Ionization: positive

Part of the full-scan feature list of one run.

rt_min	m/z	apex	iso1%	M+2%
0.08	131.937	3.0e0	-	-
0.09	103.968	4.1e0	-	-
0.11	363.807	2.0e0	-	-
0.13	145.933	1.8e1	-	-
0.13	129.039	4.1e0	-	-
0.14	117.941	1.5e1	-	-
0.14	112.957	1.0e1	-	-
0.16	281.063	7.8e0	-	-
0.16	107.951	7.1e0	-	-
0.16	236.948	6.1e0	-	-
0.19	135.948	9.1e0	-	-
0.19	111.031	7.1e0	-	-
0.19	131.966	5.1e0	-	-
0.19	157.037	2.0e0	-	-
0.19	145.930	2.0e1	-	-
0.19	258.887	1.4e1	-	-
0.20	139.028	4.1e0	-	-
0.21	128.955	3.3e1	-	-
0.21	512.810	2.0e0	-	-
0.22	159.961	8.1e0	-	-
0.24	143.958	1.3e1	-	-
0.27	106.994	4.1e0	-	-
0.28	114.970	7.1e0	-	-
0.29	186.960	2.6e1	-	-
0.29	156.956	4.1e0	-	-
0.30	158.003	7.1e0	-	-
0.30	151.962	3.0e0	-	-
0.31	139.023	6.1e0	-	-
0.31	129.966	2.0e0	-	-
0.32	117.935	1.7e1	-	-
0.33	153.956	2.0e0	-	-
0.35	101.967	6.1e0	-	-
0.36	186.964	2.3e1	-	-
0.36	142.960	8.2e0	-	-
0.36	118.947	6.1e0	-	-
0.37	128.953	3.4e1	-	-
0.39	179.060	4.1e0	-	-
0.39	171.142	4.1e0	-	-
0.40	129.951	4.1e0	-	-
0.41	137.966	3.0e0	-	-
0.42	281.064	7.1e0	-	-
0.42	149.951	3.0e0	-	-
0.45	143.956	1.9e1	-	-
0.46	171.157	3.0e0	-	-
0.48	107.947	4.1e0	-	-
0.50	139.967	1.3e1	-	-
0.50	135.944	1.0e1	-	-
0.50	153.954	5.1e0	-	-
0.54	182.965	1.1e1	-	-
0.54	105.959	4.1e0	-	-
0.55	159.967	1.2e1	-	-
0.55	195.917	6.1e0	-	-
0.57	139.024	5.1e0	-	-
0.57	149.031	4.1e0	-	-
0.57	186.961	2.2e1	-	-
0.58	117.938	1.7e1	-	-
0.58	163.943	6.1e0	-	-
0.58	149.956	4.3e0	-	-
0.59	143.956	1.2e1	-	-
0.60	142.971	1.4e1	-	-
0.61	130.969	3.6e1	-	-
0.61	143.962	2.0e1	-	-
0.63	186.956	2.4e1	-	-
0.64	135.945	7.0e0	-	-
0.64	297.086	5.1e0	-	-
0.66	142.960	8.1e0	-	-
0.67	115.964	7.1e0	-	-
0.69	101.025	1.0e1	-	-
0.69	105.962	6.1e0	-	-
0.70	673.822	3.6e1	-	-
0.70	412.924	3.4e1	-	-
0.70	555.861	2.8e1	-	-
0.70	584.889	1.8e1	-	-
0.70	233.922	1.6e1	-	-
0.70	482.855	1.2e1	-	-
0.70	257.946	7.1e0	-	-
0.71	215.912	3.2e1	-	-
0.71	450.894	3.0e1	-	-
0.71	130.021	2.8e1	-	-
0.71	327.900	2.6e1	-	-
0.71	149.957	2.4e1	-	-
0.71	152.033	2.0e1	-	-
0.71	265.936	1.7e1	-	-
0.71	611.884	1.5e1	-	-
0.71	110.267	1.3e1	-	-
0.71	170.073	1.0e1	-	-
0.72	117.945	1.8e1	-	-
0.73	300.902	3.4e1	-	-
0.73	105.007	2.3e1	-	-
0.78	1107.498	3.4e1	-	-
0.79	1354.363	3.1e1	-	-
0.79	1453.317	2.9e1	-	-
0.80	1358.383	3.0e1	-	-
0.85	608.772	2.7e1	-	-
0.86	510.789	2.1e1	-	-
0.87	127.038	2.3e1	-	-
0.88	134.051	3.1e1	-	-
0.88	130.964	1.7e1	-	-
0.88	221.027	9.5e0	-	-
0.94	475.179	3.6e1	-	-
0.94	133.060	3.1e1	-	-
0.94	161.094	2.9e1	-	-
0.94	204.085	2.1e1	-	-
0.95	112.054	3.4e1	-	-
0.95	883.753	3.2e1	-	-
0.95	448.171	2.7e1	-	-
0.95	115.038	2.1e1	-	-
0.96	1067.306	3.3e1	-	-
0.96	143.041	1.2e1	-	-
0.96	397.040	3.6e1	-	-
0.96	837.131	3.5e1	-	-
0.96	265.017	3.3e1	-	-
0.97	382.752	2.3e1	-	-
0.97	799.131	2.0e1	-	-
0.99	210.947	2.1e1	-	-
0.99	533.060	9.4e0	-	-
1.00	519.011	1.9e1	-	-
1.01	306.002	1.9e1	-	-
1.01	553.053	1.6e1	-	-
1.01	324.015	1.8e1	-	-
1.01	361.984	7.1e0	-	-
1.01	116.035	6.1e0	-	-
1.04	368.000	1.0e1	-	-
1.04	177.962	1.0e1	-	-
1.06	138.058	1.3e1	-	-
1.06	123.056	5.1e0	-	-
1.06	116.042	4.1e0	-	-
1.07	259.962	1.0e1	-	-
1.07	130.966	7.1e0	-	-
1.08	185.012	2.2e1	-	-
1.08	384.076	7.1e0	-	-
1.09	543.134	2.7e1	-	-
1.09	147.080	1.4e1	-	-
1.09	531.061	1.0e1	-	-
1.09	105.111	3.7e0	-	-
1.11	157.011	2.6e1	-	-
1.11	231.972	1.6e1	-	-
1.11	101.025	7.1e0	-	-
1.11	143.044	6.5e0	-	-
1.12	265.014	1.2e1	-	-
1.12	219.023	7.1e0	-	-
1.13	397.044	4.5e0	-	-
1.14	362.996	2.6e1	-	-
1.14	348.069	2.0e1	-	-
1.14	110.010	4.1e0	-	-
1.16	325.045	2.7e1	-	-
1.17	113.967	2.0e1	-	-
1.17	213.019	5.1e0	-	-
1.18	193.925	4.2e0	-	-
1.18	189.961	3.0e0	-	-
1.18	366.106	2.0e0	-	-
1.18	116.035	4.1e0	-	-
1.19	113.037	4.1e0	-	-
1.20	113.963	2.1e1	-	-
1.20	127.036	1.1e1	-	-
1.21	115.954	5.1e0	-	-
1.22	158.961	3.0e1	-	-
1.23	114.972	1.0e1	-	-
1.23	205.962	7.8e0	-	-
1.23	154.966	3.8e0	-	-
1.24	130.965	2.2e1	-	-
1.24	260.973	5.0e0	-	-
1.25	128.955	2.2e1	-	-
1.25	115.040	1.6e1	-	-
1.26	102.058	5.1e0	-	-
1.26	107.949	3.0e0	-	-
1.28	275.992	1.5e1	-	-
1.28	119.088	9.1e0	-	-
1.29	145.962	1.5e1	-	-
1.29	495.019	9.1e0	-	-
1.29	146.969	4.1e0	-	-
1.29	101.020	1.2e1	-	-
1.29	203.103	6.1e0	-	-
1.30	112.051	2.2e1	-	-
1.30	233.981	9.4e0	-	-
1.30	116.040	4.1e0	-	-
1.31	136.063	2.8e1	-	-
1.31	171.029	3.0e0	-	-
1.32	128.957	2.6e1	-	-
1.33	141.958	3.5e1	-	-
1.33	261.053	1.0e1	-	-
1.33	464.013	6.1e0	-	-
1.34	124.039	1.1e1	-	-
1.34	114.975	1.1e1	-	-
1.34	182.964	6.1e0	-	-
1.34	287.947	4.1e0	-	-
1.35	101.960	2.0e0	-	-
1.36	381.087	2.5e1	-	-
1.37	158.964	3.6e1	-	-
1.37	127.039	5.1e0	-	-
1.38	143.960	1.7e1	-	-
1.39	104.109	2.0e1	-	-
1.39	144.971	3.0e0	-	-
1.40	273.943	1.4e1	-	-
1.40	111.967	2.0e0	-	-
1.40	277.034	2.2e1	-	-
1.40	123.054	8.2e0	-	-
1.40	111.027	6.1e0	-	-
1.41	388.965	3.0e0	-	-
1.42	134.038	8.7e0	-	-
1.43	322.078	1.5e1	-	-
1.43	104.104	1.2e1	-	-
1.44	130.968	1.7e1	-	-
1.45	117.941	9.8e0	-	-
1.45	413.949	8.4e0	-	-
1.45	107.959	4.1e0	-	-
1.46	243.989	7.1e0	-	-
1.46	187.016	6.2e0	-	-
1.48	115.033	6.8e0	-	-
1.48	193.941	3.0e0	-	-
1.49	322.088	3.4e1	-	-
1.49	147.032	3.2e1	-	-
1.49	141.015	2.6e1	-	-
1.49	406.146	2.1e1	-	-
1.49	189.039	1.1e1	-	-
1.49	323.083	9.1e0	-	-
1.49	293.582	4.1e0	-	-
1.49	292.964	3.0e0	-	-
1.50	187.107	1.6e1	-	-
1.51	201.957	2.4e1	-	-
1.51	347.977	1.5e1	-	-
1.51	332.126	9.1e0	-	-
1.51	102.090	6.1e0	-	-
1.52	188.099	1.1e1	-	-
1.52	336.954	8.9e0	-	-
1.54	203.047	5.1e0	-	-
1.55	360.138	7.1e0	-	-
1.55	147.072	5.8e0	-	-
1.56	128.952	1.9e1	-	-
1.56	213.901	2.0e0	-	-
1.57	155.002	6.1e0	-	-
1.58	130.050	3.6e1	-	-
1.58	135.950	4.1e0	-	-
1.59	261.056	8.1e0	-	-
1.59	416.847	2.0e0	-	-
1.60	130.968	2.8e1	-	-
1.62	322.591	1.2e1	-	-
1.62	228.971	3.0e1	-	-
1.63	139.966	4.1e0	-	-
1.64	128.951	2.6e1	-	-
1.64	113.968	2.1e1	-	-
1.64	145.928	1.3e1	-	-
1.64	160.111	6.1e0	-	-
1.64	127.032	5.1e0	-	-
1.65	128.956	3.1e1	-	-
1.65	110.014	8.1e0	-	-
1.66	147.036	6.3e0	-	-
1.66	135.941	5.1e0	-	-
1.67	182.079	1.6e1	-	-
1.67	348.063	5.1e0	-	-
1.67	111.010	6.8e0	-	-
1.67	101.024	6.4e0	-	-
1.68	113.022	3.0e0	-	-
1.69	201.956	6.1e0	-	-
1.69	259.952	6.1e0	-	-
1.69	261.065	4.1e0	-	-
1.70	124.043	1.3e1	-	-
1.71	121.069	1.4e1	-	-
1.71	143.034	1.0e1	-	-
1.72	143.957	1.7e1	-	-
1.72	139.019	1.1e1	-	-
1.73	277.963	5.1e0	-	-
1.73	161.053	5.1e0	-	-
1.73	169.013	3.8e0	-	-
1.76	643.172	1.2e1	-	-
1.76	148.062	6.1e0	-	-
1.78	130.052	2.3e1	-	-
1.78	124.064	3.0e0	-	-
1.78	135.949	8.1e0	-	-
1.78	104.109	5.1e0	-	-
1.79	348.058	6.6e0	-	-
1.80	115.039	6.1e0	-	-
1.80	193.919	5.1e0	-	-
1.81	171.146	3.0e0	-	-
1.83	117.944	8.5e0	-	-
1.83	114.978	7.1e0	-	-
1.83	179.070	4.1e0	-	-
1.83	115.974	4.1e0	-	-
1.83	113.963	2.7e1	-	-
1.83	142.958	5.5e0	-	-
1.86	185.020	6.5e0	-	-
1.86	145.012	6.1e0	-	-
1.87	119.051	2.9e1	-	-
1.87	666.061	1.3e1	-	-
1.88	615.162	1.7e1	-	-
1.88	148.048	1.0e1	-	-
1.88	249.051	5.1e0	-	-
1.88	269.563	4.1e0	-	-
1.88	124.996	3.0e0	-	-
1.89	152.055	2.5e1	-	-
1.89	217.958	2.2e1	-	-
1.89	133.064	4.1e0	-	-
1.89	124.036	4.1e0	-	-
1.89	189.956	3.4e1	-	-
1.89	298.570	1.0e1	-	-
1.90	265.102	2.0e0	-	-
1.92	193.928	6.4e0	-	-
1.92	111.977	5.4e0	-	-
1.92	129.018	3.8e0	-	-
1.93	205.032	2.4e1	-	-
1.93	219.958	2.0e0	-	-
1.94	169.012	2.7e1	-	-
1.94	259.044	5.1e0	-	-
1.94	110.009	3.0e0	-	-
1.94	116.992	2.0e0	-	-
1.94	102.019	3.0e0	-	-
1.94	112.053	2.0e0	-	-
1.96	282.057	4.1e0	-	-
1.98	241.161	1.7e1	-	-
1.98	247.126	1.5e1	-	-
1.98	171.995	3.0e0	-	-
1.98	402.173	2.0e0	-	-
2.00	130.966	3.0e1	17	-
2.00	201.948	2.0e0	-	-
2.01	145.928	1.1e1	-	-
2.02	143.959	6.1e0	-	-
2.02	307.591	3.0e0	-	-
2.02	185.939	3.0e0	-	-
2.04	134.101	6.1e0	-	-
2.05	116.078	7.3e0	-	-
2.05	288.207	1.3e1	-	-
2.08	186.961	1.7e1	-	-
2.08	349.061	2.0e0	-	-
2.09	158.003	1.6e1	-	-
2.09	130.012	4.1e0	-	-
2.10	102.090	7.1e0	-	-
2.11	111.026	8.1e0	-	-
2.11	115.964	6.1e0	-	-
2.12	139.963	4.1e0	-	-
2.13	112.955	7.1e0	-	-
2.14	145.937	1.2e1	-	-
2.15	111.021	1.3e1	-	-
2.15	130.007	8.5e0	-	-
2.15	137.979	3.0e0	-	-
2.16	147.044	3.0e0	-	-
2.17	478.109	2.4e1	-	-
2.17	110.017	3.0e0	-	-
2.18	260.195	4.1e0	-	-
2.20	481.106	2.6e1	-	-
2.20	143.956	7.1e0	-	-
2.21	186.960	2.2e1	-	-
2.21	100.511	1.0e1	-	-
2.21	268.109	6.3e0	-	-
2.21	149.954	3.0e0	-	-
2.22	274.175	5.1e0	-	-
2.23	114.971	1.2e1	-	-
2.23	143.964	6.5e0	-	-
2.23	143.037	5.1e0	-	-
2.23	281.033	2.0e0	-	-
2.25	208.948	7.1e0	-	-
2.26	348.071	4.1e0	-	-
2.27	145.932	1.4e1	-	-
2.27	206.093	1.2e1	-	-
2.27	203.139	3.4e1	-	-
2.31	336.132	2.0e0	-	-
2.32	186.955	2.0e1	-	-
2.33	189.125	3.0e1	-	-
2.33	117.938	8.1e0	-	-
2.33	100.507	6.1e0	-	-
2.33	112.952	5.1e0	-	-
2.34	166.089	6.1e0	-	-
2.36	145.930	1.2e1	-	-
2.37	186.964	2.4e1	-	-
2.37	115.967	1.3e1	-	-
2.38	127.071	6.1e0	-	-
2.38	126.958	4.1e0	-	-
2.38	130.968	3.5e1	-	-
2.38	271.075	1.3e1	-	-
2.38	241.886	3.0e0	-	-
2.39	101.051	3.0e0	-	-
2.39	120.084	2.9e0	-	-
2.41	102.094	7.1e0	-	-
2.41	142.962	4.1e0	-	-
2.42	221.056	3.7e0	-	-
2.43	158.000	1.4e1	-	-
2.43	121.088	1.1e1	-	-
2.43	303.891	4.1e0	-	-
2.43	117.966	3.0e0	-	-
2.44	155.013	6.1e0	-	-
2.44	301.865	2.0e0	-	-
2.44	119.054	2.0e0	-	-
2.44	186.959	2.4e1	-	-
2.45	139.023	4.1e0	-	-
2.47	129.948	4.1e0	-	-
2.48	145.937	1.0e1	-	-
2.49	112.959	1.2e1	-	-
2.49	130.005	8.1e0	-	-
2.49	111.984	7.1e0	-	-
2.49	215.151	6.5e0	-	-
2.50	158.005	1.1e1	-	-
2.51	111.020	1.8e1	-	-
2.51	171.140	6.1e0	-	-
2.51	145.929	5.3e0	-	-
2.51	100.506	3.0e0	-	-
2.52	113.017	4.1e0	-	-
2.53	116.076	5.1e0	-	-
2.55	322.212	7.1e0	-	-
2.56	130.014	8.1e0	-	-
2.56	112.974	6.3e0	-	-
2.58	116.975	4.1e0	-	-
